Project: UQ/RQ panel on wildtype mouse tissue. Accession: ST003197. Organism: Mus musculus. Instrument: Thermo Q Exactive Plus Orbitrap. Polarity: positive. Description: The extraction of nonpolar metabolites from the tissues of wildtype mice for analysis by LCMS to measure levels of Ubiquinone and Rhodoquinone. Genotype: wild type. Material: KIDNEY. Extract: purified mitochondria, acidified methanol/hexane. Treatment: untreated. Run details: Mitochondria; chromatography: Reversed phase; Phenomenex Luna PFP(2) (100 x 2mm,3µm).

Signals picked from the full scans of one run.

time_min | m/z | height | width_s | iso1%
4.99 | 998.290 | 2.3e5 | 3 | 74
4.99 | 608.600 | 2.1e5 | 6 | 60
5.00 | 603.520 | 2.6e5 | 12 | -
5.02 | 706.597 | 3.7e5 | 3 | 44
5.03 | 680.585 | 4.4e5 | 4 | 45
5.03 | 750.406 | 1.8e5 | 4 | 51
5.06 | 610.185 | 7.0e6 | 4 | 59
5.06 | 795.627 | 6.4e5 | 4 | -
5.06 | 796.641 | 4.0e5 | 9 | 56
5.06 | 826.631 | 2.8e5 | 4 | 68
5.06 | 911.733 | 2.2e5 | 4 | -
5.06 | 912.750 | 2.1e5 | 5 | 56
5.07 | 616.590 | 2.1e5 | 4 | 42
5.07 | 674.637 | 1.7e5 | 4 | 54
5.08 | 766.658 | 2.5e5 | 4 | 51
5.09 | 828.654 | 6.5e5 | 4 | 60
5.10 | 648.629 | 1.3e7 | 6 | 47
5.10 | 630.619 | 8.5e6 | 7 | 47
5.10 | 622.614 | 1.9e6 | 4 | 46
5.10 | 604.604 | 1.5e6 | 6 | 47
5.10 | 612.610 | 3.7e5 | 11 | 46
5.10 | 644.597 | 2.0e5 | 6 | 49
5.11 | 670.610 | 2.1e6 | 7 | 47
5.11 | 834.593 | 2.9e5 | 9 | -
5.12 | 833.597 | 3.3e5 | 6 | -
5.13 | 668.656 | 2.4e5 | 8 | 49
5.17 | 838.613 | 1.8e5 | 3 | -
5.18 | 860.677 | 2.2e5 | 2 | 64
5.20 | 708.617 | 2.2e5 | 7 | 48
5.22 | 744.592 | 5.7e5 | 4 | 56
5.22 | 749.548 | 1.7e5 | 4 | 66
5.23 | 727.566 | 3.8e5 | 4 | 61
5.23 | 867.705 | 2.0e5 | 12 | -
5.24 | 919.733 | 1.8e5 | 9 | 64
5.25 | 893.719 | 3.1e5 | 10 | 66
5.25 | 682.598 | 1.9e5 | 4 | 49
5.27 | 824.655 | 8.9e5 | 4 | 64
5.27 | 681.485 | 1.8e5 | 28 | -
5.28 | 636.630 | 1.3e6 | 6 | 46
5.28 | 618.619 | 8.9e5 | 6 | 48
5.28 | 662.645 | 3.9e5 | 5 | -
5.28 | 644.631 | 2.4e5 | 7 | 53
5.28 | 663.640 | 1.9e5 | 7 | 30
5.29 | 888.766 | 3.1e5 | 7 | -
5.30 | 860.737 | 2.5e5 | 10 | -
5.30 | 913.769 | 2.4e5 | 17 | -
5.30 | 992.769 | 2.0e5 | 4 | 75
5.32 | 638.654 | 3.1e5 | 12 | -
5.34 | 917.729 | 1.7e5 | 4 | 53
5.35 | 916.753 | 2.1e5 | 3 | -
5.37 | 615.579 | 7.9e5 | 14 | 44
5.37 | 942.757 | 3.7e5 | 4 | 72
5.40 | 838.759 | 1.9e5 | 11 | -
5.41 | 864.769 | 5.5e5 | 10 | 56
5.44 | 650.645 | 6.1e6 | 7 | 47
5.44 | 684.203 | 4.3e6 | 5 | 66
5.44 | 632.635 | 4.0e6 | 7 | 47
5.44 | 614.623 | 1.9e5 | 11 | -
5.45 | 672.626 | 6.4e5 | 7 | 47
5.45 | 916.796 | 2.9e5 | 12 | -
5.45 | 921.749 | 2.7e5 | 12 | 67
5.46 | 890.781 | 6.0e5 | 13 | -
5.46 | 855.746 | 1.7e5 | 12 | 60
5.47 | 895.735 | 5.7e5 | 13 | 65
5.47 | 793.607 | 3.4e5 | 6 | -
5.47 | 866.722 | 1.9e5 | 9 | -
5.48 | 794.623 | 6.2e5 | 4 | 52
5.48 | 685.390 | 2.1e5 | 89 | 44
5.49 | 869.721 | 4.3e5 | 12 | 59
5.49 | 912.765 | 3.5e5 | 5 | -
5.49 | 628.375 | 2.1e5 | 5 | 47
5.50 | 886.750 | 5.2e5 | 5 | 64
5.50 | 892.723 | 3.6e5 | 4 | -
5.51 | 904.763 | 1.9e5 | 7 | 63
5.52 | 699.596 | 5.6e5 | 5 | 47
5.52 | 878.733 | 1.9e5 | 3 | 67
5.53 | 862.752 | 6.3e5 | 6 | 59
5.53 | 888.767 | 6.1e5 | 9 | 61
5.53 | 914.785 | 3.7e5 | 8 | 63
5.53 | 867.707 | 3.6e5 | 10 | 58
5.53 | 836.737 | 2.1e5 | 7 | 52
5.56 | 919.741 | 3.9e5 | 9 | 56
5.56 | 824.600 | 3.9e5 | 4 | 60
5.56 | 968.773 | 3.9e5 | 5 | 72
5.56 | 918.755 | 2.9e5 | 7 | -
5.57 | 973.726 | 2.0e5 | 5 | 73
5.58 | 893.722 | 5.1e5 | 10 | 61
5.62 | 944.770 | 3.7e5 | 5 | 72
5.63 | 949.726 | 3.9e5 | 4 | 69
5.63 | 923.722 | 2.6e5 | 6 | 64
5.67 | 833.584 | 6.6e5 | 7 | 72
5.67 | 646.651 | 1.9e5 | 6 | 51
5.67 | 664.657 | 1.7e5 | 6 | 45
5.69 | 812.656 | 2.5e6 | 6 | 62
5.69 | 795.630 | 2.5e6 | 6 | 64
5.69 | 817.610 | 1.8e6 | 6 | 65
5.75 | 899.713 | 5.5e5 | 5 | 64
5.75 | 873.699 | 2.3e5 | 12 | 57
5.76 | 794.616 | 2.6e5 | 4 | -
5.76 | 915.673 | 2.1e5 | 5 | 56
5.77 | 894.751 | 7.2e5 | 18 | -
5.77 | 808.595 | 3.1e5 | 10 | 58
5.77 | 842.725 | 1.8e5 | 10 | 74
5.79 | 923.772 | 1.9e5 | 19 | 60
5.80 | 794.635 | 2.7e5 | 4 | -
5.80 | 898.756 | 2.2e5 | 12 | -
5.81 | 944.773 | 2.3e5 | 4 | 71
5.82 | 892.799 | 3.3e5 | 12 | -
5.83 | 773.542 | 4.0e5 | 57 | -
5.83 | 871.738 | 3.5e5 | 12 | 57
5.83 | 852.630 | 2.6e5 | 7 | 61
5.83 | 866.783 | 2.2e5 | 12 | -
5.84 | 888.767 | 3.5e5 | 8 | -
5.84 | 914.781 | 2.0e5 | 9 | 54
5.85 | 772.527 | 8.3e5 | 59 | -
5.85 | 868.738 | 4.2e5 | 12 | -
5.85 | 916.806 | 3.9e5 | 9 | 59
5.85 | 889.794 | 1.8e5 | 8 | -
5.85 | 862.755 | 1.7e5 | 8 | -
5.88 | 869.731 | 4.2e5 | 15 | 51
5.89 | 890.784 | 7.4e5 | 10 | 56
5.90 | 864.768 | 5.0e5 | 10 | 57
5.94 | 895.746 | 7.0e5 | 17 | -
5.94 | 796.663 | 2.3e5 | 5 | 61
5.95 | 915.677 | 1.7e5 | 6 | -
6.01 | 946.786 | 7.4e5 | 7 | 66
6.01 | 951.742 | 4.2e5 | 6 | 74
6.01 | 941.697 | 3.5e5 | 9 | 60
6.01 | 967.712 | 2.4e5 | 6 | 70
6.02 | 920.771 | 1.1e6 | 10 | 70
6.02 | 925.726 | 6.3e5 | 7 | 67
6.07 | 899.774 | 1.8e5 | 16 | -
6.12 | 896.770 | 1.5e6 | 8 | 63
6.12 | 901.725 | 1.2e6 | 7 | 62
6.12 | 917.695 | 5.3e5 | 8 | 64
6.12 | 844.740 | 4.7e5 | 8 | 61
6.12 | 849.694 | 3.0e5 | 8 | 59
6.18 | 758.223 | 2.5e6 | 8 | 74
6.18 | 870.755 | 9.7e5 | 11 | 62
6.18 | 875.710 | 7.1e5 | 10 | 62
6.20 | 891.676 | 3.3e5 | 11 | 69
6.23 | 808.664 | 1.4e6 | 5 | 60
6.23 | 810.688 | 2.2e5 | 3 | -
6.27 | 794.641 | 2.4e5 | 6 | 66
6.28 | 923.782 | 4.3e5 | 9 | -
6.29 | 796.661 | 2.7e5 | 5 | 55
6.29 | 892.814 | 2.1e5 | 7 | 60
6.37 | 880.720 | 5.3e5 | 7 | 68
6.37 | 863.697 | 3.6e5 | 7 | 67
6.38 | 885.668 | 2.9e5 | 4 | 69
6.39 | 901.720 | 1.9e5 | 2 | -
6.45 | 922.788 | 5.2e5 | 7 | -
6.45 | 948.803 | 2.8e5 | 7 | 72
6.47 | 943.716 | 3.0e5 | 6 | 65
6.47 | 953.757 | 2.8e5 | 9 | 69
6.48 | 927.741 | 5.1e5 | 8 | 73
6.49 | 901.726 | 3.3e5 | 7 | -
6.54 | 630.619 | 3.2e5 | 9 | 48
6.56 | 898.785 | 1.8e6 | 7 | 63
6.56 | 903.740 | 1.3e6 | 9 | 65
6.56 | 919.713 | 6.3e5 | 10 | 69
6.57 | 872.771 | 1.9e6 | 9 | 62
6.57 | 846.755 | 7.7e5 | 7 | 58
6.57 | 867.684 | 2.4e5 | 14 | -
6.60 | 877.726 | 1.2e6 | 10 | 62
6.60 | 851.710 | 4.2e5 | 12 | 56
6.60 | 820.741 | 2.5e5 | 8 | 56
6.61 | 893.699 | 6.5e5 | 11 | 63
6.63 | 825.695 | 1.7e5 | 9 | 55
6.76 | 945.729 | 1.7e5 | 14 | 66
6.77 | 924.804 | 3.3e5 | 10 | 75
6.77 | 929.756 | 2.5e5 | 17 | 67
6.86 | 860.773 | 2.3e5 | 7 | 58
6.86 | 886.791 | 2.1e5 | 9 | 62
6.87 | 865.728 | 2.0e5 | 7 | 58
6.87 | 891.743 | 1.7e5 | 7 | 63
6.93 | 810.695 | 1.8e5 | 7 | 70
6.94 | 640.589 | 2.7e5 | 40 | 43
7.03 | 905.757 | 1.1e6 | 12 | 65
7.03 | 921.730 | 6.5e5 | 10 | 62
7.03 | 926.818 | 1.7e5 | 9 | 64
7.04 | 900.802 | 1.8e6 | 7 | 64
7.06 | 601.524 | 2.0e5 | 7 | -
7.08 | 874.786 | 2.1e6 | 9 | 62
7.10 | 879.743 | 1.2e6 | 12 | 59
7.11 | 895.715 | 6.7e5 | 11 | 63
7.11 | 632.636 | 1.6e5 | 13 | 42
7.12 | 832.241 | 9.3e5 | 10 | 81
7.15 | 848.771 | 8.5e5 | 12 | 63
7.16 | 822.757 | 1.7e5 | 11 | 54
7.17 | 853.726 | 7.3e5 | 11 | 59
7.18 | 869.700 | 3.5e5 | 13 | -
7.21 | 870.704 | 2.1e5 | 13 | -
7.42 | 909.729 | 1.6e5 | 10 | -
7.43 | 888.803 | 2.4e5 | 9 | 60
7.44 | 893.757 | 2.4e5 | 9 | 65
7.48 | 867.743 | 1.8e5 | 10 | 61
7.48 | 862.787 | 1.7e5 | 10 | 66
7.56 | 668.620 | 4.6e5 | 31 | 46
7.57 | 638.607 | 2.6e5 | 31 | -
7.58 | 696.651 | 3.3e5 | 35 | 50
7.67 | 933.789 | 2.3e5 | 8 | 64
7.68 | 928.836 | 2.2e5 | 7 | 62
7.69 | 902.819 | 9.7e5 | 12 | 63
7.69 | 907.773 | 9.0e5 | 14 | 64
7.69 | 923.749 | 4.5e5 | 14 | 68
7.74 | 876.802 | 9.4e5 | 13 | -
7.75 | 898.737 | 2.7e5 | 21 | -
7.77 | 881.759 | 8.0e5 | 16 | 61
7.77 | 877.806 | 5.6e5 | 13 | 36
7.82 | 897.731 | 4.4e5 | 21 | -
7.82 | 850.787 | 4.0e5 | 13 | 58
7.87 | 855.742 | 4.4e5 | 14 | 59
7.87 | 871.717 | 2.6e5 | 14 | 61
7.94 | 666.640 | 1.9e5 | 18 | 48
8.23 | 680.481 | 2.0e5 | 112 | -
8.55 | 906.260 | 6.4e5 | 14 | 86
8.55 | 951.782 | 2.0e5 | 10 | 63
8.55 | 930.852 | 1.7e5 | 11 | 69
8.56 | 935.807 | 1.9e5 | 13 | 65
8.67 | 909.791 | 4.5e5 | 14 | 66
8.67 | 925.764 | 3.9e5 | 15 | 66
8.67 | 904.835 | 3.2e5 | 15 | -
8.67 | 905.841 | 2.0e5 | 15 | 40
8.81 | 899.749 | 2.1e5 | 14 | 67
8.81 | 878.819 | 1.9e5 | 16 | -
8.82 | 883.776 | 2.3e5 | 14 | -
9.18 | 668.621 | 1.9e5 | 29 | -
9.69 | 786.499 | 1.8e6 | 2 | 47
9.70 | 812.507 | 1.3e6 | 1 | -
9.70 | 608.386 | 5.7e5 | 1 | 32
9.70 | 652.412 | 3.7e5 | 1 | 33
9.70 | 696.434 | 2.4e5 | 1 | 37
9.70 | 613.342 | 1.7e5 | 2 | 33
9.70 | 802.481 | 3.7e5 | 3 | -
9.71 | 794.614 | 8.6e5 | 1 | 37
9.71 | 650.521 | 4.9e5 | 3 | -
9.71 | 819.631 | 2.8e5 | 1 | -
9.71 | 764.523 | 3.1e7 | 3 | 48
9.71 | 790.538 | 2.0e7 | 3 | 51
9.71 | 792.573 | 5.6e6 | 10 | -
9.71 | 722.512 | 1.5e6 | 4 | 47
9.71 | 836.619 | 6.7e5 | 3 | 45
9.71 | 764.814 | 2.2e5 | 3 | -
9.71 | 764.233 | 1.9e5 | 3 | -
9.71 | 764.293 | 1.7e5 | 3 | -
9.71 | 857.417 | 3.4e5 | 4 | 64
9.71 | 805.989 | 9.3e5 | 2 | 75
9.71 | 792.978 | 7.8e5 | 2 | -
9.71 | 926.756 | 3.7e5 | 6 | 62
9.71 | 817.596 | 1.7e5 | 2 | -
9.71 | 924.745 | 1.7e5 | 5 | -
9.71 | 772.526 | 2.6e6 | 3 | 51
9.71 | 623.502 | 1.6e6 | 4 | 51
9.71 | 847.455 | 1.4e6 | 3 | 73
9.71 | 819.474 | 2.7e5 | 2 | -
9.71 | 886.455 | 2.7e5 | 3 | -
9.72 | 821.442 | 2.2e6 | 3 | -
9.72 | 649.518 | 9.9e5 | 3 | -
9.72 | 859.434 | 5.3e5 | 4 | -
9.72 | 820.009 | 2.7e5 | 2 | -
9.72 | 818.996 | 3.6e5 | 2 | -
9.72 | 754.574 | 1.8e5 | 2 | -
9.72 | 834.940 | 4.1e5 | 2 | 52
9.72 | 820.444 | 1.2e6 | 3 | -
9.72 | 900.740 | 8.9e5 | 7 | -
9.72 | 849.459 | 5.0e5 | 3 | 66
9.72 | 834.449 | 4.7e5 | 2 | -
9.72 | 739.511 | 4.1e5 | 3 | -
9.72 | 821.939 | 4.0e5 | 2 | -
9.72 | 807.998 | 2.7e5 | 3 | -
9.72 | 833.944 | 2.3e5 | 3 | -
9.72 | 803.483 | 2.2e5 | 3 | -
9.72 | 797.587 | 2.2e5 | 3 | -
9.72 | 872.709 | 1.9e5 | 5 | -
9.72 | 852.450 | 1.8e5 | 3 | 78
9.72 | 846.455 | 9.2e5 | 3 | -
9.72 | 885.452 | 4.0e5 | 3 | -
9.72 | 825.453 | 3.7e5 | 3 | 79
9.72 | 970.366 | 3.0e5 | 2 | 71
9.72 | 898.728 | 2.9e5 | 7 | 61
9.72 | 847.959 | 1.7e5 | 2 | 76
9.73 | 822.443 | 1.8e6 | 3 | -
9.73 | 822.945 | 3.8e5 | 2 | 41
9.73 | 893.460 | 2.8e5 | 3 | -
9.73 | 830.457 | 2.1e5 | 1 | -
9.73 | 996.386 | 1.8e5 | 2 | 67
9.73 | 843.444 | 3.4e5 | 3 | -
9.73 | 809.934 | 2.7e5 | 2 | -
9.73 | 884.430 | 2.4e5 | 4 | -
9.73 | 837.611 | 2.2e5 | 1 | -
9.73 | 840.431 | 2.2e5 | 6 | -
9.73 | 796.991 | 2.0e5 | 1 | -
9.73 | 804.575 | 1.6e5 | 2 | -
9.73 | 793.987 | 1.0e6 | 3 | 51
9.73 | 738.507 | 8.8e5 | 3 | -
9.73 | 901.743 | 5.3e5 | 6 | 31
9.73 | 867.446 | 3.5e5 | 3 | -
9.73 | 819.628 | 3.1e5 | 2 | -
9.73 | 809.449 | 3.1e5 | 2 | -
9.73 | 795.602 | 2.8e5 | 2 | -
9.73 | 829.456 | 2.3e5 | 3 | -
9.73 | 862.457 | 2.2e5 | 3 | -
9.73 | 863.474 | 1.9e5 | 2 | -
9.73 | 828.460 | 1.8e5 | 3 | 51
9.73 | 810.956 | 1.7e5 | 2 | -
9.73 | 788.507 | 7.8e5 | 9 | -
9.73 | 780.982 | 7.2e5 | 3 | 88
9.73 | 752.544 | 5.1e5 | 4 | 51
9.73 | 805.441 | 4.8e5 | 2 | -
9.73 | 799.449 | 2.3e5 | 1 | 62
9.73 | 728.559 | 2.2e5 | 4 | 52
9.73 | 851.457 | 2.0e5 | 3 | 55
9.73 | 714.508 | 1.9e5 | 3 | -
9.73 | 946.351 | 1.9e5 | 2 | 81
9.73 | 865.447 | 1.8e5 | 2 | -
9.73 | 798.998 | 1.7e5 | 2 | 57
9.73 | 797.437 | 1.2e6 | 3 | -
9.73 | 823.448 | 1.1e6 | 3 | -
9.73 | 781.989 | 5.4e5 | 2 | -
9.73 | 796.592 | 4.1e5 | 5 | -
9.73 | 883.430 | 2.8e5 | 4 | -
9.73 | 831.443 | 2.8e5 | 1 | -
9.73 | 835.447 | 5.1e5 | 3 | -
9.73 | 784.990 | 3.3e5 | 3 | 73
9.73 | 768.982 | 3.1e5 | 2 | -
9.73 | 810.479 | 1.9e5 | 1 | -
9.73 | 785.609 | 1.7e5 | 3 | -
9.74 | 809.586 | 7.2e5 | 3 | -
9.74 | 798.429 | 7.1e5 | 3 | 38
9.74 | 804.459 | 3.2e5 | 2 | -
9.74 | 795.469 | 2.5e5 | 2 | -
9.74 | 817.580 | 1.8e5 | 1 | -
9.74 | 740.523 | 2.7e7 | 9 | 45
9.74 | 768.546 | 2.6e6 | 41 | -
9.74 | 796.445 | 8.9e5 | 3 | -
9.74 | 746.592 | 7.1e5 | 18 | 41
9.74 | 824.452 | 6.4e5 | 4 | -
9.74 | 869.458 | 3.6e5 | 4 | 71
9.74 | 861.450 | 3.1e5 | 4 | -
9.74 | 844.440 | 2.9e5 | 3 | 75
9.74 | 782.984 | 2.5e5 | 2 | 65
9.74 | 842.445 | 2.2e5 | 3 | -
9.74 | 740.798 | 2.0e5 | 7 | -
9.74 | 799.005 | 1.7e5 | 1 | -
9.74 | 748.527 | 8.8e6 | 17 | 48
9.74 | 830.435 | 3.1e5 | 2 | -
9.74 | 868.454 | 3.0e5 | 3 | -
9.74 | 778.564 | 2.7e5 | 3 | -
9.74 | 772.989 | 2.3e5 | 2 | 40
9.74 | 740.248 | 1.9e5 | 10 | 95
9.74 | 797.008 | 1.8e5 | 1 | -
9.74 | 854.445 | 1.8e5 | 1 | -
9.74 | 771.501 | 1.7e5 | 1 | 125
9.74 | 600.507 | 5.4e5 | 16 | -
9.74 | 860.440 | 3.4e5 | 3 | -
9.74 | 770.567 | 3.1e5 | 4 | -
9.74 | 831.447 | 2.7e5 | 1 | 72
9.74 | 795.491 | 2.2e5 | 1 | -
9.74 | 894.462 | 2.2e5 | 3 | -
9.74 | 833.432 | 3.4e5 | 4 | -
9.74 | 841.430 | 2.4e5 | 3 | -
9.75 | 780.563 | 2.6e5 | 1 | -
9.76 | 860.427 | 2.4e5 | 2 | -
9.76 | 607.508 | 2.1e5 | 11 | 49
9.76 | 850.476 | 1.7e5 | 14 | -
9.76 | 787.598 | 9.2e5 | 18 | -
9.76 | 778.575 | 2.8e5 | 18 | 39
9.76 | 820.618 | 1.1e6 | 15 | -
9.76 | 784.592 | 9.0e5 | 18 | 24
9.76 | 762.602 | 4.8e5 | 14 | -
9.76 | 834.603 | 2.3e6 | 18 | 52
9.76 | 818.607 | 8.1e5 | 17 | 54
9.76 | 822.620 | 2.1e5 | 11 | -
9.77 | 766.537 | 1.6e7 | 39 | 47
9.77 | 806.570 | 7.6e6 | 18 | 52
9.77 | 782.569 | 4.5e6 | 56 | 48
9.77 | 811.604 | 2.0e6 | 18 | -
9.77 | 625.518 | 8.8e5 | 72 | 44
9.77 | 788.651 | 2.2e5 | 16 | 30
9.79 | 796.615 | 2.2e5 | 2 | -
9.80 | 824.465 | 1.9e5 | 1 | 48
9.80 | 859.433 | 2.1e5 | 5 | -
9.82 | 836.529 | 1.2e6 | 14 | 54
9.83 | 858.412 | 2.0e5 | 3 | -
9.84 | 831.417 | 1.8e5 | 8 | -
9.84 | 762.503 | 5.6e5 | 14 | -
9.84 | 856.424 | 3.8e5 | 8 | 53
9.84 | 884.544 | 1.9e5 | 14 | 52
9.84 | 854.407 | 1.9e5 | 6 | -
9.85 | 830.424 | 3.5e5 | 6 | -
9.86 | 840.442 | 1.9e5 | 7 | -
9.86 | 864.436 | 1.9e5 | 13 | -
9.86 | 883.535 | 3.4e5 | 18 | -
9.89 | 866.454 | 3.0e5 | 16 | -
9.89 | 941.486 | 1.9e5 | 12 | 71
9.89 | 901.556 | 1.9e5 | 62 | -
9.90 | 905.589 | 2.0e5 | 1 | -
9.90 | 906.632 | 1.7e5 | 2 | -
9.90 | 830.411 | 2.5e5 | 4 | -
